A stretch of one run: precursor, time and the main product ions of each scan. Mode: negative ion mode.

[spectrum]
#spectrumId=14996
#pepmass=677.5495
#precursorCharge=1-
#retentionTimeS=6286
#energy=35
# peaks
278.2806,26 313.3904,20 339.3573,31 341.2560,17 411.2982,18 417.2658,20 475.4825,21 485.2201,14
523.0861,45 527.5442,47 529.2504,16 545.2875,18 551.7052,29 587.2132,50 592.9042,57 594.5777,32
595.3660,63 597.9850,28 603.6425,20 605.5405,67 607.4755,13 611.0583,25 617.6796,22 619.7999,34
621.7469,33 623.5525,15 625.5341,39 633.3129,99 635.3751,100 642.0080,61 643.4988,40 644.3791,26
649.8761,32 657.9714,62 661.3257,36 662.0110,74

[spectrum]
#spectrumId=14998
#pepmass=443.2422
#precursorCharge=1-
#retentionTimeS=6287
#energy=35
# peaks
182.9660,5 197.1947,12 237.0813,8 255.2149,8 276.2475,5 285.2122,3 293.2161,5 299.1480,6
305.2349,11 306.2746,4 311.0459,3 317.0715,6 336.9504,6 353.3372,43 357.3488,4 371.1756,15
373.9568,11 374.9456,5 380.4673,20 383.0920,4 385.0930,10 387.3783,57 388.9107,12 397.1049,32
398.2101,24 399.2513,100 407.3324,48 411.1389,4 413.1069,3 414.7683,6 415.6839,7 416.7578,7
424.3366,34 425.3272,59 427.0593,11 437.2476,4

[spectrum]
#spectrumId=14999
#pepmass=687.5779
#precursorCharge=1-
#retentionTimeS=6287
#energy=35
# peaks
629.4638,2 641.6947,100

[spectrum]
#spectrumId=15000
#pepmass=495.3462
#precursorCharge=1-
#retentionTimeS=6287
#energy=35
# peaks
407.0872,4 411.0959,3 419.4759,2 425.2147,2 431.0322,100 433.4947,11 449.1440,3 451.3322,6
459.1711,3 476.5023,7 477.4786,37 479.3297,9 480.1447,5 493.2069,3

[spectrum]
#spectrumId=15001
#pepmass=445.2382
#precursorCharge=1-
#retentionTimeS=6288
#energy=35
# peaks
293.3144,4 301.2647,7 303.3421,5 329.1024,3 353.3033,3 357.3144,3 359.2816,4 374.0761,3
375.2698,2 381.0454,100 382.1542,3 383.4500,4 385.2401,3 399.2055,18 401.3155,24 402.4595,3
403.3470,4 407.2841,6 409.1822,7 414.3239,3 425.0406,2 426.9423,10

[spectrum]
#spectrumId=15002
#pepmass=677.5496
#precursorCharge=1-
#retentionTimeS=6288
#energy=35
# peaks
198.9679,6 328.1700,4 398.3152,5 400.3434,5 428.2937,7 456.8445,13 466.5656,6 483.9586,13
503.3712,15 511.3074,20 531.6413,16 549.6658,32 550.3748,8 551.1103,5 554.1922,34 555.1814,8
556.2702,13 560.7714,7 565.4962,29 574.1859,5 597.6374,57 606.1954,8 607.4283,30 616.6843,47
618.6573,14 620.4488,15 624.6855,13 626.4726,8 632.5182,100 634.3218,57 641.7421,15 642.6230,41
659.3629,18 660.1832,70 660.8976,14 661.7628,29

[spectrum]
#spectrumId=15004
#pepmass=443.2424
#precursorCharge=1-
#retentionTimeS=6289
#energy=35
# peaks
157.1873,7 178.9333,6 213.1794,4 237.0033,12 247.1964,8 267.9541,5 272.7538,9 276.2431,7
293.0345,7 314.1308,5 317.3893,11 331.1961,6 335.2534,10 337.1797,8 355.4333,7 368.8781,6
371.4155,9 373.1407,6 381.4512,22 383.1879,14 387.4126,61 390.2861,5 396.4596,12 397.2972,20
398.7467,29 399.4365,100 401.3882,5 407.4492,45 411.4312,11 412.7876,14 414.6540,16 415.3875,9
423.1066,8 424.4941,8 425.2829,46 425.9055,9

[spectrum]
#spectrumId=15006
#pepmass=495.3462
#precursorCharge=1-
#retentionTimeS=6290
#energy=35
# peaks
427.4611,3 431.0013,100 433.3155,3 437.5237,6 449.5182,5 451.3896,8 459.4929,3 476.3614,6
477.4675,27 478.8212,10 479.4528,7 480.2195,6

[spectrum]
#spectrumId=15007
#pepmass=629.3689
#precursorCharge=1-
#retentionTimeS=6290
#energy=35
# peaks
611.5541,100

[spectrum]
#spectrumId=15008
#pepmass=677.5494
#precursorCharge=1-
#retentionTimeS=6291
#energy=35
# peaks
342.6973,17 376.4281,11 411.3566,9 417.3680,19 503.4663,7 557.5184,5 575.6580,5 593.5722,13
594.1804,7 597.5353,35 598.5735,5 604.5606,9 610.2318,12 614.3447,3 615.8771,19 619.9617,5
621.1747,21 624.8770,5 632.2718,100 634.3127,59 642.0316,14 642.8828,9 650.7985,3 655.8032,28
656.5675,22 660.1452,42

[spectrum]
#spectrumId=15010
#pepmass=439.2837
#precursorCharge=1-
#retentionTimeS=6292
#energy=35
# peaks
165.1991,10 187.8268,4 233.2291,5 237.2754,6 256.0581,9 268.9759,3 273.2305,5 281.3503,10
301.3547,5 323.2302,5 333.3778,4 337.3244,6 340.3867,7 349.2344,6 361.2547,6 377.3333,9
378.8025,4 380.8964,3 385.3205,4 393.4148,100 394.6563,41 395.3123,34 403.7246,4 411.3138,37
420.3834,10 421.4679,71 422.3930,27

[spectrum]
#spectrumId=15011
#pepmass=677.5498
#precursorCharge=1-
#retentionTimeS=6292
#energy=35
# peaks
207.1474,8 319.1932,8 367.0491,4 387.2446,4 407.4241,5 437.2188,3 490.7246,15 511.2893,16
523.6282,5 529.4094,6 537.3456,29 544.8343,9 550.7662,3 555.7320,2 565.3420,12 577.5318,16
589.1066,4 593.1695,33 599.6196,3 601.0162,3 613.0585,44 615.7877,54 617.8987,15 631.1505,75
633.4489,48 634.7468,3 641.4462,20 642.1027,8 645.6152,5 646.6237,14 659.5498,100 660.1929,3
673.9777,21

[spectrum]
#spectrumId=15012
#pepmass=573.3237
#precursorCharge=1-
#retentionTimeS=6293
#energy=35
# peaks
519.4210,100 555.7922,4

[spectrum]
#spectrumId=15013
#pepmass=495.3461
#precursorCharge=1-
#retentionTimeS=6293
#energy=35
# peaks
431.0235,100 436.0061,4 449.3834,2 451.3988,10 476.5578,8 477.5688,15 478.5240,6 479.2675,4
480.3652,5

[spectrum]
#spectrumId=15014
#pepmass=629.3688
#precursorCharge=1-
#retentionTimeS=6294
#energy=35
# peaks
611.5124,100

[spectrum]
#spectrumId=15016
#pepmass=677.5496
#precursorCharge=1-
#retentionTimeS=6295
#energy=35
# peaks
281.3347,7 307.2886,4 311.2635,5 329.2636,12 370.3294,13 386.9070,39 391.4216,11 428.3212,8
449.6993,24 467.1213,25 525.1382,7 530.6572,7 537.3730,18 545.3672,21 553.3887,8 575.2718,16
589.8223,21 592.8433,86 597.7640,25 601.1641,7 603.3107,12 609.1595,6 613.0146,39 615.7671,12
618.6586,12 621.7322,18 630.8369,46 631.7941,30 632.9842,25 633.6946,25 634.3484,7 636.8545,22
641.4889,100 646.0765,55 658.7963,89 659.6365,97

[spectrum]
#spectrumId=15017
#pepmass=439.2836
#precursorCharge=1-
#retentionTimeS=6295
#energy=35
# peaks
265.1569,4 277.1255,2 281.3395,4 285.1490,11 295.2324,10 301.1957,4 307.2277,5 308.7762,6
315.2481,10 316.2552,9 334.9596,4 340.8421,13 349.4000,8 364.3191,3 365.2523,13 368.4134,6
371.0346,6 377.7617,7 378.6886,5 381.3720,52 385.3176,12 388.8958,4 393.4550,24 395.3833,100
403.4606,5 409.4544,6 411.6697,18 418.5019,9 421.4458,67 423.2807,2 424.6585,2 432.8523,3

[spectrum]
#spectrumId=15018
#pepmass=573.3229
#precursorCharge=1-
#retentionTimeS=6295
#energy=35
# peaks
519.4243,100 555.4317,2

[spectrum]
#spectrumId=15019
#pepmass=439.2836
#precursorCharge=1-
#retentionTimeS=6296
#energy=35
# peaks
141.0448,5 154.8616,5 241.1806,4 259.1680,24 276.2476,5 289.3356,8 305.2752,7 311.1119,4
312.1736,3 319.3465,3 320.2784,10 326.9922,9 337.1871,4 349.6634,8 351.1480,10 355.0001,8
357.3931,8 360.3632,10 364.3270,4 368.7054,7 379.1182,11 381.2799,13 387.4078,13 388.2298,4
393.3391,7 395.1360,48 396.3903,11 397.4313,100 399.4294,5 405.3753,20 409.3438,4 413.2247,3
420.2132,7 423.1378,30 426.4482,3 437.4123,4

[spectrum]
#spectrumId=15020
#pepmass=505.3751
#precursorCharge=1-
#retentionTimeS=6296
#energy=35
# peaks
253.2718,3 391.4154,2 441.3237,7 459.4736,100 460.9807,4 469.1560,2 487.4277,4

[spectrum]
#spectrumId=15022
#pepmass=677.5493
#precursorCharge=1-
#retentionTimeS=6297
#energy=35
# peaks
249.0460,11 259.2564,6 291.0381,11 351.3735,40 368.6748,13 445.1841,18 445.8633,11 479.4250,18
493.8271,7 533.3577,18 545.0142,7 557.6240,9 576.7050,8 577.9370,12 580.7858,7 589.1712,16
593.6280,13 595.3326,7 605.9624,12 607.4016,17 609.5858,9 613.0238,46 615.6927,33 616.8635,22
617.7540,7 619.2639,32 631.1049,67 631.7246,7 633.4043,82 640.6312,12 641.8248,41 643.8488,18
647.4883,14 649.6166,12 659.6033,100 663.5007,6

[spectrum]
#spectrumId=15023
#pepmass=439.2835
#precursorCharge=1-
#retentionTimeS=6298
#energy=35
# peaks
155.0473,17 193.1254,11 227.2001,4 233.0825,7 251.0567,8 267.1167,3 283.2827,9 285.2691,8
296.1364,11 297.1241,5 303.7406,6 317.3508,6 324.9904,4 333.2831,4 336.7537,14 338.8317,6
354.3548,20 358.0539,12 359.7415,3 367.3384,28 376.3028,7 381.3761,18 385.1313,5 387.0890,6
394.9495,15 395.8077,7 403.2856,21 408.9534,5 411.3905,15 412.3908,6 420.3602,22 421.4386,100

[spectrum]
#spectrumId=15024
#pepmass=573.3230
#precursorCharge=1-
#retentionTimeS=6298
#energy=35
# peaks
519.4177,100

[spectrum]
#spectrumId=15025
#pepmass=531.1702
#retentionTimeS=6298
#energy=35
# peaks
167.0999,17 201.0792,25 267.0704,8 271.2839,10 281.1505,11 297.1057,6 310.3752,14 311.1421,5
337.1977,30 359.3553,5 361.3495,13 382.1986,5 403.3245,7 437.2805,27 441.4833,9 443.0026,11
447.1235,28 453.5564,7 455.3691,10 457.7688,9 468.4706,11 472.2568,7 475.2260,7 481.0197,60
486.8134,13 487.4778,11 492.9424,5 494.4847,18 495.3835,13 496.3613,24 498.2880,22 499.3846,100
501.1879,29 503.4268,11 512.8471,38 513.5966,33

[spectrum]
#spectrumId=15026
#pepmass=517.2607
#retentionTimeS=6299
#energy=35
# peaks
293.1290,2 297.2894,2 311.1692,3 363.0867,7 389.4097,3 400.2483,4 449.4782,7 459.1713,3
462.7726,6 463.4795,100 471.2626,2 473.3993,30 474.4620,2 475.4888,7 476.3622,4 481.2172,16
487.4818,3 493.8155,4 499.5367,25 501.4055,26 502.3426,14

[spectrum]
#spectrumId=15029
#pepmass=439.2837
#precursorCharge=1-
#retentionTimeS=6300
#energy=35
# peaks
149.9346,5 172.9254,7 229.0961,9 259.2000,10 261.2795,16 271.3349,4 284.1638,9 300.1971,30
309.2968,4 315.0696,29 330.9785,39 347.1542,23 354.2642,8 356.3404,5 370.2167,20 379.4305,39
387.2529,71 397.3010,78 403.2775,12 405.1864,100 407.1159,22 409.0551,23 409.6937,14 419.2325,11
421.0627,8 422.1544,59 423.4544,96 424.2333,18 426.1543,33 435.3622,21

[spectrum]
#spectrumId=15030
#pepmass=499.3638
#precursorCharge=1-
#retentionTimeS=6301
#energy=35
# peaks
187.0704,18 243.0679,33 255.2805,100 261.1960,71 375.2464,3 453.2885,3 455.2663,4 463.4089,3
480.9142,4

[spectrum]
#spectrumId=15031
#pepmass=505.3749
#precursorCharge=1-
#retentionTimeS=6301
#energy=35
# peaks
385.4371,2 441.3412,3 448.3030,2 459.4741,100 461.4963,5 466.1685,2 486.7534,3 487.4638,5
489.4233,3

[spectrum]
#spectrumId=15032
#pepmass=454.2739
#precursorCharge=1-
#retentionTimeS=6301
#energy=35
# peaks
407.4080,16 408.3535,100 436.2482,4

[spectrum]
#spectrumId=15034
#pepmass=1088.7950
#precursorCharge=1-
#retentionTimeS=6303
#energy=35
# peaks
713.6872,17 759.2592,10 1043.6450,100

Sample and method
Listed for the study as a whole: Petroselinum crispum, blank sample
Acquired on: LTQ-FT (Thermo Fisher Scientific)
This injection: tissue: root; cultivar: Paramount; treatment: cultivation shelf grown, 34S labeled; organism: Petroselinum crispum
Study: LC-MS analysis of parsley
